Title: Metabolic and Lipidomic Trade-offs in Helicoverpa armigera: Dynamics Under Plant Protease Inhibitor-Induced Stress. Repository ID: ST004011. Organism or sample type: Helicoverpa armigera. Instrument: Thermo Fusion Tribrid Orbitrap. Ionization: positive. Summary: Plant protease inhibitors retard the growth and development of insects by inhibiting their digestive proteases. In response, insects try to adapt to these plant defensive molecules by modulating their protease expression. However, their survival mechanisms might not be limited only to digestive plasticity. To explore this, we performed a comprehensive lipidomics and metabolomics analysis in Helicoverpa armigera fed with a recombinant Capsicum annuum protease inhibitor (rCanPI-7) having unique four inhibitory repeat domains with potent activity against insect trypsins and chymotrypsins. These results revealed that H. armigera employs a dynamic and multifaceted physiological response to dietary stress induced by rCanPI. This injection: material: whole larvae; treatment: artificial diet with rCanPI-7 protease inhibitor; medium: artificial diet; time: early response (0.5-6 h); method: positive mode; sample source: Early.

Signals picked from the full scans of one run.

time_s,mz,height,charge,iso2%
477,971.557,1.1e5,1,28
479,820.542,2.5e5,1,13
479,415.332,9.5e4,1,-
479,659.496,7.8e4,1,-
479,738.547,4.6e4,1,-
479,623.504,4.5e4,-,-
480,368.423,3.3e5,1,-
480,739.506,9.1e4,-,-
480,571.411,6.1e4,-,-
480,733.243,4.6e4,-,-
482,593.392,1.7e5,1,-
482,633.480,8.0e4,-,-
482,952.609,4.4e4,1,-
484,579.495,8.6e4,-,-
484,541.349,6.3e4,-,-
484,957.565,6.1e4,-,-
486,353.339,2.2e5,-,-
486,770.529,1.0e5,1,-
486,370.366,7.9e4,-,-
488,379.355,1.7e5,1,-
488,522.412,9.0e4,1,-
488,653.505,5.0e4,-,-
490,442.350,1.9e5,1,-
490,471.380,1.5e5,1,-
491,645.493,8.8e4,1,-
491,779.556,5.4e4,-,-
491,423.273,5.0e4,-,-
493,476.370,1.2e5,1,-
493,507.363,9.3e4,1,-
493,401.337,7.0e4,-,-
493,428.382,6.3e4,-,-
493,502.407,5.9e4,-,-
495,874.781,1.5e5,-,-
495,568.424,1.4e5,1,-
495,454.329,1.3e5,1,-
497,340.355,2.4e5,1,-
497,1006.655,2.4e5,1,31
497,551.421,1.6e5,-,-
497,483.364,5.1e4,-,-
499,680.525,4.2e5,-,-
499,1011.611,2.3e5,1,-
499,454.495,1.5e5,1,-
499,389.336,1.0e5,-,-
499,1197.661,7.9e4,3,-
499,533.428,6.7e4,-,-
499,634.872,6.3e4,-,-
501,367.355,3.5e5,1,-
501,489.390,3.2e5,1,-
501,506.418,2.8e5,1,-
501,948.500,2.5e5,-,-
501,333.298,2.3e5,-,-
501,437.321,2.2e5,1,-
501,454.459,2.1e5,1,-
501,511.373,1.7e5,1,-
501,420.882,1.3e5,-,-
501,362.924,1.3e5,-,-
501,612.506,1.1e5,-,-
501,445.285,1.1e5,-,-
501,552.425,9.5e4,-,-
501,1197.327,9.5e4,-,-
501,581.393,9.5e4,-,-
501,761.583,8.6e4,-,-
501,534.448,8.5e4,-,-
501,424.894,8.5e4,-,-
501,992.464,7.3e4,-,-
501,664.453,7.1e4,-,-
501,481.324,7.0e4,-,-
501,226.950,6.8e4,-,-
501,555.852,6.5e4,-,-
501,541.447,6.3e4,-,-
501,401.259,6.1e4,-,-
501,488.869,6.0e4,-,-
501,492.882,6.0e4,-,-
501,702.860,5.9e4,-,-
501,546.828,5.8e4,-,-
501,422.880,5.5e4,-,-
501,770.847,5.1e4,-,-
501,584.558,5.0e4,-,-
503,504.401,1.4e5,1,-
503,467.298,9.3e4,-,-
503,498.898,9.3e4,-,-
503,556.856,6.3e4,-,-
503,429.086,5.2e4,-,-
503,375.321,4.7e4,-,-
505,671.482,1.2e6,1,-
505,484.454,8.2e5,1,-
505,586.464,1.4e5,1,-
505,693.538,1.2e5,-,-
505,687.456,9.3e4,-,-
505,566.885,7.7e4,-,-
505,489.813,6.7e4,-,-
507,679.522,1.0e6,-,-
507,460.412,4.5e5,1,-
507,520.397,3.9e5,1,-
507,593.474,3.7e5,1,-
507,818.526,2.4e5,1,-
507,638.531,2.0e5,-,-
507,485.438,1.7e5,-,-
507,637.512,1.7e5,1,-
507,732.559,1.7e5,1,-
507,991.461,1.3e5,-,-
507,633.467,1.3e5,1,-
507,621.467,1.1e5,1,-
507,649.500,8.0e4,-,-
507,635.482,7.3e4,-,-
507,992.733,7.2e4,1,-
507,1059.448,6.9e4,-,-
507,778.495,6.5e4,-,-
507,643.451,6.2e4,-,-
507,435.344,5.9e4,-,-
507,525.352,5.3e4,-,-
507,694.558,5.1e4,-,-
507,465.368,4.7e4,-,-
508,637.438,1.1e6,1,-
508,763.529,9.5e5,1,11
508,608.485,8.4e5,1,-
508,613.440,8.2e5,1,-
508,484.449,7.3e5,1,-
508,745.518,7.2e5,1,13
508,597.445,6.1e5,1,-
508,701.504,5.9e5,1,-
508,740.563,5.7e5,1,15
508,729.535,5.5e5,1,-
508,749.500,5.4e5,1,-
508,639.454,5.1e5,1,-
508,783.568,4.8e5,-,-
508,595.490,3.9e5,1,-
508,485.464,3.5e5,-,-
508,785.510,3.5e5,-,-
508,804.547,3.1e5,1,-
508,557.453,2.8e5,1,-
508,780.548,2.6e5,1,-
508,1098.827,2.5e5,1,-
508,840.568,2.3e5,1,-
508,485.451,2.3e5,-,-
508,312.324,2.2e5,-,-
508,723.486,2.1e5,-,-
508,484.496,2.1e5,-,-
508,761.513,2.1e5,-,-
508,638.495,2.0e5,1,-
508,631.430,2.0e5,1,-
508,751.517,2.0e5,-,-
508,737.514,1.9e5,-,-
508,619.427,1.8e5,-,-
508,606.468,1.8e5,1,-
508,928.534,1.4e5,-,-
508,806.562,1.4e5,-,-
508,680.476,1.2e5,-,-
508,780.511,1.2e5,-,-
508,611.424,1.2e5,1,-
508,315.251,1.1e5,-,-
508,836.536,1.0e5,1,-
508,788.539,9.9e4,-,-
508,635.422,9.4e4,-,-
508,577.441,9.2e4,-,-
508,683.518,8.3e4,-,-
508,682.522,8.2e4,-,-
508,705.425,8.2e4,-,-
508,452.407,8.1e4,-,-
508,587.424,8.0e4,-,-
508,806.586,8.0e4,-,-
508,425.375,7.8e4,-,-
508,636.516,6.9e4,-,-
508,684.537,6.4e4,-,-
508,723.537,6.3e4,-,-
508,661.536,6.2e4,-,-
508,545.415,6.1e4,-,-
508,640.548,6.1e4,-,-
508,352.895,5.9e4,-,-
510,591.456,1.2e6,1,7
510,932.619,1.2e6,1,-
510,615.364,1.1e6,1,11
510,703.520,9.4e5,1,-
510,820.602,8.8e5,1,14
510,822.558,8.6e5,1,14
510,758.573,7.3e5,1,29
510,790.555,5.6e5,1,-
510,842.584,4.4e5,1,-
510,937.575,3.8e5,1,-
510,794.586,3.5e5,1,-
510,725.502,3.4e5,1,-
510,812.536,2.2e5,1,-
510,758.530,2.1e5,-,-
510,719.503,1.7e5,1,-
510,573.447,1.7e5,1,-
510,700.487,1.6e5,-,-
510,678.563,1.3e5,1,-
510,384.381,1.1e5,-,-
510,741.485,1.1e5,-,-
510,365.103,9.2e4,-,-
510,462.392,8.1e4,-,-
510,949.507,7.9e4,-,-
510,633.446,7.6e4,-,-
510,313.235,7.4e4,-,-
510,631.450,7.1e4,-,-
510,603.456,7.0e4,-,-
510,643.530,6.9e4,-,-
510,607.451,6.8e4,-,-
510,333.165,5.8e4,-,-
510,922.440,5.4e4,-,-
